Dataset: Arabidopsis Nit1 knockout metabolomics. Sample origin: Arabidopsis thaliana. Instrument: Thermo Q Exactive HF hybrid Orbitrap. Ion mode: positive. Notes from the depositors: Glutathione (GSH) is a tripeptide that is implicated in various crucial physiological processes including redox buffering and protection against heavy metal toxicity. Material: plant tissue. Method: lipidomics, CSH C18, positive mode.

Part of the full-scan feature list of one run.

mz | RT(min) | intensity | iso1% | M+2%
425.8015 | 4.32 | 4.1e6 | 47 | -
190.6286 | 4.32 | 2.2e6 | - | -
767.4849 | 4.32 | 2.1e6 | - | -
417.3154 | 4.32 | 1.5e6 | - | -
143.3727 | 4.32 | 1.4e6 | - | -
190.6340 | 4.32 | 1.4e6 | - | -
311.2585 | 4.32 | 1.1e6 | - | -
863.6456 | 4.32 | 9.9e5 | - | -
232.1197 | 4.34 | 1.2e6 | - | -
790.5616 | 4.34 | 1.8e6 | - | -
918.6146 | 4.34 | 1.2e6 | 48 | -
556.4576 | 4.34 | 8.7e5 | - | -
788.5242 | 4.34 | 8.6e5 | 72 | -
557.4604 | 4.34 | 5.5e5 | - | -
213.1365 | 4.34 | 4.9e5 | - | -
416.3891 | 4.35 | 1.1e6 | 18 | -
857.5164 | 4.35 | 8.0e5 | - | -
143.8734 | 4.35 | 5.8e5 | - | -
143.8766 | 4.35 | 4.7e5 | - | -
447.3473 | 4.35 | 1.2e6 | - | -
216.0956 | 4.36 | 1.0e6 | - | -
159.0304 | 4.36 | 9.1e5 | - | -
233.1123 | 4.36 | 5.1e5 | - | -
597.4877 | 4.37 | 2.6e6 | 28 | -
184.6288 | 4.37 | 2.5e6 | - | -
214.1010 | 4.37 | 1.1e6 | - | -
184.6235 | 4.38 | 3.7e6 | 12 | -
752.5219 | 4.38 | 3.3e6 | 47 | -
184.8742 | 4.38 | 1.6e6 | - | -
774.5646 | 4.38 | 1.4e6 | 45 | -
184.8795 | 4.38 | 1.1e6 | - | -
790.5365 | 4.38 | 8.8e5 | 76 | -
304.2150 | 4.38 | 4.5e5 | - | -
816.5167 | 4.38 | 4.2e6 | 52 | 15
641.5144 | 4.38 | 4.0e6 | 42 | -
214.0775 | 4.38 | 1.1e6 | - | -
820.5544 | 4.38 | 5.1e5 | - | -
716.5683 | 4.39 | 3.5e6 | 46 | 12
760.4870 | 4.39 | 2.1e6 | 49 | -
944.6316 | 4.39 | 1.3e6 | 64 | 28
341.3054 | 4.39 | 9.4e5 | 25 | -
549.4879 | 4.39 | 8.2e5 | - | -
926.5366 | 4.39 | 6.5e5 | 54 | -
702.5513 | 4.39 | 6.9e5 | 44 | -
550.4915 | 4.39 | 4.9e5 | - | -
554.5151 | 4.39 | 4.4e5 | - | -
411.7861 | 4.40 | 2.3e6 | 58 | -
930.6163 | 4.40 | 1.9e6 | 57 | -
949.5867 | 4.40 | 1.1e6 | 57 | -
702.5069 | 4.40 | 1.1e6 | 52 | 28
300.1449 | 4.40 | 9.2e5 | - | -
759.5023 | 4.40 | 8.6e5 | - | -
810.5609 | 4.40 | 7.4e5 | 56 | -
713.4954 | 4.40 | 7.3e5 | - | -
182.6314 | 4.40 | 6.9e5 | - | -
854.6281 | 4.40 | 6.9e5 | - | -
209.0810 | 4.40 | 5.4e5 | - | -
258.0978 | 4.40 | 5.1e5 | - | -
182.6366 | 4.40 | 4.5e5 | - | -
188.0549 | 4.40 | 4.5e5 | - | -
935.5718 | 4.41 | 2.2e6 | 48 | 17
199.1887 | 4.41 | 2.0e6 | - | -
771.5016 | 4.41 | 9.1e5 | 54 | -
236.1678 | 4.41 | 1.9e6 | - | -
156.1133 | 4.41 | 8.3e5 | - | -
906.6209 | 4.41 | 7.0e5 | 50 | -
129.1023 | 4.41 | 4.5e5 | - | -
785.5183 | 4.42 | 2.0e6 | 48 | 17
905.5799 | 4.42 | 1.4e6 | 48 | -
911.5716 | 4.42 | 1.3e6 | 56 | 16
601.5197 | 4.42 | 1.3e6 | - | -
716.2302 | 4.42 | 1.0e6 | 65 | 41
366.2642 | 4.42 | 8.5e5 | - | -
728.5242 | 4.42 | 8.3e5 | 39 | -
350.2546 | 4.42 | 6.3e5 | - | -
159.0112 | 4.42 | 5.7e5 | - | -
861.5495 | 4.42 | 4.7e5 | - | -
782.4971 | 4.43 | 1.4e6 | 53 | 11
878.5764 | 4.43 | 1.2e6 | 52 | -
799.5251 | 4.43 | 6.8e5 | - | -
769.4903 | 4.43 | 5.8e5 | 47 | -
478.3899 | 4.43 | 5.2e5 | - | -
700.4924 | 4.44 | 4.0e6 | 40 | -
425.8012 | 4.44 | 9.6e5 | 46 | -
214.1055 | 4.44 | 4.8e5 | - | -
324.2172 | 4.44 | 2.6e6 | 19 | -
214.0777 | 4.44 | 1.1e6 | - | -
217.0888 | 4.44 | 1.0e6 | - | -
281.1652 | 4.44 | 5.7e5 | - | -
808.5496 | 4.45 | 4.1e6 | 53 | -
200.0739 | 4.45 | 7.0e5 | - | -
770.5798 | 4.45 | 6.8e5 | 49 | -
436.3425 | 4.45 | 6.4e5 | - | -
233.1123 | 4.45 | 5.4e5 | - | -
160.0229 | 4.45 | 5.4e5 | - | -
722.4745 | 4.45 | 4.6e5 | 38 | -
301.1411 | 4.46 | 1.5e6 | 21 | -
464.4468 | 4.46 | 7.3e5 | 30 | -
563.4680 | 4.46 | 7.0e5 | 39 | -
767.5072 | 4.46 | 6.3e5 | 59 | -
242.1209 | 4.46 | 5.5e5 | - | -
714.5075 | 4.47 | 2.7e6 | 50 | -
762.5540 | 4.47 | 1.9e6 | 56 | -
163.1330 | 4.47 | 1.7e6 | - | -
561.4882 | 4.47 | 8.9e5 | 35 | -
862.5720 | 4.47 | 3.7e6 | 60 | 19
214.0803 | 4.47 | 1.1e6 | - | -
750.5305 | 4.47 | 8.7e5 | - | -
531.4084 | 4.48 | 2.1e6 | 32 | -
214.1020 | 4.48 | 1.3e6 | - | -
236.0741 | 4.48 | 8.4e5 | 9 | -
395.3315 | 4.48 | 7.0e5 | 30 | -
696.5427 | 4.49 | 4.5e5 | - | -
726.5074 | 4.50 | 4.0e6 | 38 | 12
872.6023 | 4.50 | 3.3e6 | 65 | -
392.2879 | 4.50 | 1.8e6 | - | -
714.5514 | 4.50 | 8.1e5 | 55 | -
788.5458 | 4.50 | 7.7e5 | 37 | -
836.5814 | 4.50 | 6.4e5 | - | -
630.5100 | 4.50 | 5.7e5 | 19 | -
791.5553 | 4.50 | 4.5e5 | - | -
209.0810 | 4.50 | 4.4e5 | - | -
698.5004 | 4.50 | 2.9e6 | 50 | -
906.6171 | 4.50 | 1.3e6 | 56 | 20
970.6476 | 4.50 | 1.3e6 | 64 | -
881.5229 | 4.50 | 9.1e5 | 63 | 31
903.4909 | 4.50 | 4.9e5 | - | -
834.6227 | 4.50 | 4.8e5 | - | -
191.1379 | 4.50 | 4.6e5 | - | -
424.7939 | 4.51 | 2.4e6 | 54 | -
591.4989 | 4.51 | 1.6e6 | 42 | -
406.7941 | 4.51 | 8.4e5 | 61 | -
447.3475 | 4.51 | 7.6e5 | - | -
191.1325 | 4.51 | 7.4e5 | - | -
143.8732 | 4.51 | 7.0e5 | - | -
219.0477 | 4.51 | 6.6e5 | - | -
143.8768 | 4.51 | 4.5e5 | - | -
397.3469 | 4.52 | 4.7e6 | 32 | -
444.4206 | 4.52 | 1.3e6 | - | -
761.5466 | 4.52 | 5.9e5 | - | -
686.1838 | 4.52 | 5.6e5 | 63 | -
409.3833 | 4.52 | 5.4e5 | - | -
812.5808 | 4.52 | 2.1e6 | 46 | 14
786.5039 | 4.52 | 2.0e6 | 58 | 14
734.5805 | 4.52 | 8.5e5 | - | -
429.3735 | 4.52 | 8.0e5 | - | -
806.5767 | 4.52 | 6.2e5 | 63 | -
434.3631 | 4.52 | 5.8e5 | - | -
878.5769 | 4.53 | 4.5e6 | 47 | 16
784.5554 | 4.53 | 4.1e6 | 53 | 13
700.4923 | 4.53 | 2.5e6 | 51 | 11
909.5004 | 4.53 | 8.7e5 | 62 | -
187.0577 | 4.53 | 5.0e5 | - | -
612.5353 | 4.53 | 4.8e5 | - | -
780.5176 | 4.53 | 4.5e5 | - | -
627.4409 | 4.53 | 4.4e5 | - | -
601.5195 | 4.54 | 4.7e6 | 38 | 9
796.5955 | 4.54 | 4.1e6 | 39 | 14
417.3368 | 4.54 | 1.9e6 | 33 | -
861.5502 | 4.54 | 1.8e6 | - | -
806.5336 | 4.54 | 1.1e6 | 67 | -
774.5635 | 4.54 | 1.0e6 | - | -
571.4716 | 4.54 | 3.2e6 | 43 | -
337.2739 | 4.54 | 3.1e6 | 30 | -
718.5392 | 4.54 | 2.6e6 | 43 | -
309.2425 | 4.54 | 2.5e6 | 25 | -
563.4675 | 4.54 | 2.5e6 | 36 | -
192.1370 | 4.54 | 1.8e6 | - | -
192.1425 | 4.54 | 1.1e6 | - | -
403.7704 | 4.54 | 1.1e6 | 53 | -
192.3880 | 4.54 | 8.8e5 | - | -
938.5940 | 4.54 | 7.7e5 | - | -
385.3469 | 4.54 | 7.6e5 | - | -
192.3932 | 4.54 | 6.3e5 | - | -
810.5720 | 4.55 | 7.0e5 | - | -
311.2584 | 4.58 | 1.3e6 | - | -
757.9399 | 4.58 | 1.0e6 | - | -
215.0877 | 4.59 | 7.2e5 | - | -
233.1534 | 4.60 | 3.3e6 | - | -
124.9999 | 4.60 | 2.2e6 | - | -
233.4046 | 4.60 | 2.0e6 | - | -
233.1605 | 4.60 | 1.7e6 | - | -
233.4112 | 4.60 | 1.1e6 | - | -
786.5292 | 4.62 | 3.9e6 | - | -
782.1851 | 4.62 | 1.7e6 | - | -
804.5528 | 4.62 | 4.2e6 | 46 | -
937.5866 | 4.62 | 3.4e6 | 73 | -
850.2535 | 4.62 | 1.6e6 | 83 | 78
589.5193 | 4.62 | 1.1e6 | - | -
689.4958 | 4.63 | 1.1e6 | - | -
413.8016 | 4.64 | 2.4e6 | 57 | -
750.5644 | 4.65 | 7.3e5 | - | -
570.5101 | 4.66 | 2.8e6 | - | -
826.5958 | 4.66 | 2.6e6 | 54 | -
815.5066 | 4.66 | 7.9e5 | - | -
198.6468 | 4.66 | 4.2e6 | - | -
198.8916 | 4.66 | 3.0e6 | - | -
777.5529 | 4.66 | 2.4e6 | 55 | -
821.5885 | 4.66 | 2.1e6 | - | -
198.8976 | 4.66 | 2.0e6 | - | -
806.5322 | 4.66 | 1.8e6 | 58 | 25
963.6039 | 4.66 | 1.8e6 | 53 | -
137.3694 | 4.66 | 1.4e6 | - | -
137.3726 | 4.66 | 1.0e6 | - | -
339.2900 | 4.66 | 9.5e5 | - | -
184.6289 | 4.66 | 8.9e5 | - | -
153.8719 | 4.66 | 8.8e5 | - | -
891.5627 | 4.66 | 8.5e5 | - | -
137.6205 | 4.66 | 4.9e5 | - | -
311.2587 | 4.66 | 4.4e5 | - | -
743.4845 | 4.67 | 1.5e6 | - | -
184.6337 | 4.67 | 4.5e5 | - | -
186.1352 | 4.68 | 9.2e5 | - | -
839.5750 | 4.70 | 4.7e6 | 29 | 12
766.5403 | 4.70 | 1.8e6 | - | -
324.2174 | 4.70 | 1.0e6 | - | -
216.0950 | 4.70 | 8.3e5 | - | -
601.5192 | 4.70 | 7.5e5 | - | -
802.5443 | 4.70 | 6.1e5 | - | -
790.5596 | 4.70 | 5.9e5 | - | -
179.1386 | 4.70 | 5.9e5 | - | -
186.1402 | 4.70 | 5.5e5 | - | -
920.6310 | 4.70 | 6.9e5 | 65 | -
768.5753 | 4.71 | 2.1e6 | - | -
919.5590 | 4.71 | 9.1e5 | 54 | -
726.5310 | 4.71 | 8.2e5 | - | -
350.2546 | 4.71 | 6.4e5 | - | -
852.6094 | 4.71 | 5.7e5 | - | -
736.4900 | 4.71 | 2.3e6 | 37 | -
681.4731 | 4.71 | 2.2e6 | 44 | -
769.5006 | 4.71 | 1.3e6 | - | -
874.6417 | 4.71 | 4.8e5 | - | -
178.6235 | 4.72 | 4.0e6 | 12 | -
573.4875 | 4.72 | 2.8e6 | 41 | -
178.6286 | 4.72 | 2.5e6 | - | -
178.8743 | 4.72 | 1.7e6 | - | -
178.8793 | 4.72 | 1.1e6 | - | -
864.6196 | 4.72 | 7.0e5 | - | -
202.1429 | 4.72 | 6.0e5 | - | -
144.1748 | 4.72 | 4.4e5 | - | -
217.0888 | 4.73 | 1.0e6 | - | -
159.0305 | 4.73 | 1.0e6 | - | -
191.1327 | 4.73 | 4.9e5 | - | -
728.5237 | 4.73 | 3.5e6 | 48 | 12
163.1330 | 4.73 | 1.6e6 | - | -
768.5576 | 4.74 | 1.7e6 | 55 | -
160.0229 | 4.74 | 6.1e5 | - | -
798.5656 | 4.75 | 8.0e5 | - | -
569.4357 | 4.76 | 4.3e6 | 32 | 6
185.1328 | 4.76 | 4.2e6 | - | -
754.5384 | 4.76 | 3.7e6 | 47 | -
599.5030 | 4.76 | 3.4e6 | 46 | -
854.5753 | 4.76 | 3.1e6 | 47 | -
706.5385 | 4.76 | 2.9e6 | 58 | 9
185.3781 | 4.76 | 2.9e6 | - | -
478.4623 | 4.76 | 2.7e6 | 25 | -
185.3834 | 4.76 | 1.9e6 | - | -
837.5502 | 4.76 | 1.9e6 | - | -
907.5582 | 4.76 | 1.2e6 | 85 | -
643.5288 | 4.76 | 1.1e6 | 40 | -
860.6023 | 4.76 | 7.2e5 | - | -
740.1595 | 4.76 | 6.4e5 | - | -
185.6290 | 4.76 | 6.3e5 | - | -
413.8011 | 4.76 | 6.1e5 | - | -
704.5231 | 4.77 | 2.0e6 | 47 | -
781.5583 | 4.77 | 6.2e5 | - | -
852.6046 | 4.77 | 5.3e5 | - | -
641.5144 | 4.78 | 1.8e6 | 57 | -
989.6181 | 4.78 | 1.7e6 | 59 | 21
461.3632 | 4.78 | 1.1e6 | 35 | -
762.5046 | 4.79 | 4.4e6 | 43 | -
236.1678 | 4.79 | 1.7e6 | - | -
838.5563 | 4.79 | 1.1e6 | 31 | -
937.5884 | 4.79 | 9.7e5 | 45 | 19
300.1449 | 4.79 | 9.3e5 | - | -
478.3899 | 4.79 | 7.8e5 | 37 | -
395.3676 | 4.79 | 7.5e5 | 37 | -
589.5197 | 4.79 | 5.2e5 | - | -
228.1052 | 4.79 | 4.9e5 | - | -
903.5642 | 4.80 | 2.3e6 | 62 | 20
760.5944 | 4.80 | 1.9e6 | 37 | -
426.3035 | 4.80 | 1.5e6 | - | -
923.5148 | 4.80 | 1.4e6 | 81 | 51
799.5337 | 4.80 | 1.3e6 | 53 | 19
156.1133 | 4.80 | 8.4e5 | - | -
769.4881 | 4.80 | 6.6e5 | - | -
887.5702 | 4.80 | 5.4e5 | 78 | -
963.6170 | 4.80 | 4.4e5 | - | -
324.2173 | 4.80 | 2.2e6 | 20 | -
909.5388 | 4.80 | 2.0e6 | 62 | 34
436.3425 | 4.80 | 5.8e5 | - | -
824.5810 | 4.80 | 5.0e5 | - | -
787.5334 | 4.82 | 4.5e6 | 48 | 16
700.5735 | 4.82 | 4.2e6 | 45 | 13
773.5186 | 4.82 | 1.7e6 | 45 | 11
880.5929 | 4.82 | 1.0e6 | - | -
797.5190 | 4.82 | 5.1e5 | - | -
695.4636 | 4.82 | 4.9e5 | 38 | -
604.5388 | 4.82 | 4.8e5 | - | -
233.1123 | 4.82 | 4.8e5 | - | -
603.4997 | 4.82 | 4.5e5 | - | -
905.5072 | 4.82 | 3.8e6 | 66 | 38
722.5554 | 4.82 | 2.3e6 | 42 | 13
864.5882 | 4.82 | 1.6e6 | 65 | 20
301.1411 | 4.82 | 1.4e6 | - | -
366.2643 | 4.82 | 1.0e6 | 25 | -
724.4898 | 4.82 | 7.4e5 | 46 | -
214.1017 | 4.83 | 1.2e6 | - | -
214.0742 | 4.83 | 5.4e5 | - | -
214.0778 | 4.84 | 1.4e6 | - | -
214.0803 | 4.84 | 1.2e6 | - | -
216.0949 | 4.84 | 9.6e5 | - | -
754.5369 | 4.85 | 2.6e6 | 46 | -
183.1353 | 4.85 | 1.0e6 | - | -
883.5379 | 4.85 | 9.4e5 | 48 | -
183.1406 | 4.85 | 6.3e5 | - | -
767.4834 | 4.85 | 5.5e5 | 49 | -
749.5178 | 4.86 | 1.2e6 | 58 | 8
187.0618 | 4.86 | 7.7e5 | - | -
350.2545 | 4.86 | 6.6e5 | 17 | -
429.3734 | 4.86 | 5.7e5 | - | -
792.5542 | 4.86 | 1.9e6 | 52 | -
913.5877 | 4.86 | 1.5e6 | 59 | 23
465.3920 | 4.86 | 7.4e5 | - | -
192.6391 | 4.86 | 6.7e5 | - | -
443.4101 | 4.86 | 6.3e5 | - | -
908.6322 | 4.87 | 1.4e6 | 57 | -
171.1493 | 4.87 | 4.7e5 | - | -
920.5617 | 4.87 | 4.7e5 | - | -
946.6474 | 4.88 | 4.5e6 | 60 | 21
891.5641 | 4.88 | 4.0e6 | 68 | 21
838.5979 | 4.88 | 8.0e5 | - | -
247.1668 | 4.88 | 5.4e5 | - | -
951.6025 | 4.88 | 4.7e6 | 59 | 17
425.8019 | 4.88 | 2.4e6 | 56 | -
368.2352 | 4.88 | 1.2e6 | 32 | -
214.1021 | 4.88 | 1.1e6 | - | -
424.2975 | 4.88 | 1.0e6 | 34 | -
281.1654 | 4.88 | 5.8e5 | - | -
416.3654 | 4.88 | 5.5e5 | 17 | -
576.4983 | 4.88 | 4.8e5 | - | -
554.5150 | 4.89 | 4.2e6 | 33 | 8
863.5654 | 4.89 | 2.6e6 | 54 | 16
604.4950 | 4.89 | 1.9e6 | 30 | -
869.5434 | 4.89 | 7.9e5 | 66 | 34
818.5680 | 4.89 | 5.9e5 | 37 | -
861.5800 | 4.89 | 5.8e5 | - | -
187.0578 | 4.89 | 5.2e5 | - | -
188.0551 | 4.90 | 4.7e5 | - | -
880.5924 | 4.90 | 4.8e6 | 54 | 17
885.5485 | 4.90 | 1.0e6 | 44 | 22
816.6509 | 4.90 | 7.6e5 | 56 | -
791.5287 | 4.90 | 4.9e5 | - | -
800.6562 | 4.90 | 4.7e5 | 59 | -
786.5736 | 4.91 | 2.9e6 | 44 | 16
784.5489 | 4.91 | 1.3e6 | 48 | -
765.6186 | 4.91 | 7.8e5 | - | -
200.0740 | 4.91 | 6.7e5 | - | -
258.0979 | 4.91 | 5.4e5 | - | -
794.5919 | 4.92 | 2.1e6 | 46 | -
242.1209 | 4.92 | 6.1e5 | - | -
808.5941 | 4.92 | 4.0e6 | 50 | 19
404.7784 | 4.92 | 3.5e6 | 53 | -
808.5495 | 4.92 | 2.8e6 | 53 | 15
728.5243 | 4.92 | 2.0e6 | - | -
747.6085 | 4.92 | 2.0e6 | 56 | 22
392.7784 | 4.92 | 8.3e5 | 57 | -
813.5500 | 4.92 | 7.5e5 | - | -
572.5258 | 4.92 | 6.9e5 | 49 | -
972.6640 | 4.92 | 5.7e5 | 66 | -
775.5347 | 4.92 | 5.4e5 | 77 | -
144.3772 | 4.92 | 4.8e5 | - | -
191.6365 | 4.92 | 4.6e5 | - | -
836.6362 | 4.92 | 4.5e5 | - | -
744.5636 | 4.93 | 4.9e6 | 41 | 14
903.5641 | 4.93 | 1.6e6 | 62 | -
740.5214 | 4.93 | 7.7e5 | - | -
563.5035 | 4.94 | 1.3e6 | 57 | -
769.5655 | 4.95 | 1.8e6 | 78 | -
466.5351 | 4.95 | 1.5e6 | 32 | -
752.5459 | 4.95 | 1.4e6 | - | -
776.3570 | 4.96 | 1.3e6 | - | -
124.9999 | 4.96 | 9.6e5 | - | -
184.0735 | 4.97 | 3.8e6 | - | -
190.1403 | 4.97 | 3.0e6 | - | -
758.1776 | 4.97 | 1.9e6 | - | -
311.2584 | 4.97 | 1.8e6 | - | -
758.1920 | 4.97 | 2.8e6 | 57 | -
752.8718 | 4.97 | 1.8e6 | - | -
747.4146 | 4.97 | 4.5e5 | - | -
215.0879 | 4.98 | 7.5e5 | - | -
575.5043 | 4.99 | 4.8e6 | 35 | -
233.9088 | 4.99 | 6.5e5 | - | -
593.5101 | 4.99 | 1.7e6 | - | -
304.2083 | 4.99 | 1.7e6 | - | -
233.6576 | 4.99 | 1.0e6 | - | -
263.2370 | 5.00 | 4.9e5 | - | -
339.2899 | 5.01 | 1.9e6 | 17 | -
691.5110 | 5.02 | 2.4e6 | 28 | -
937.5714 | 5.02 | 1.7e6 | 51 | -
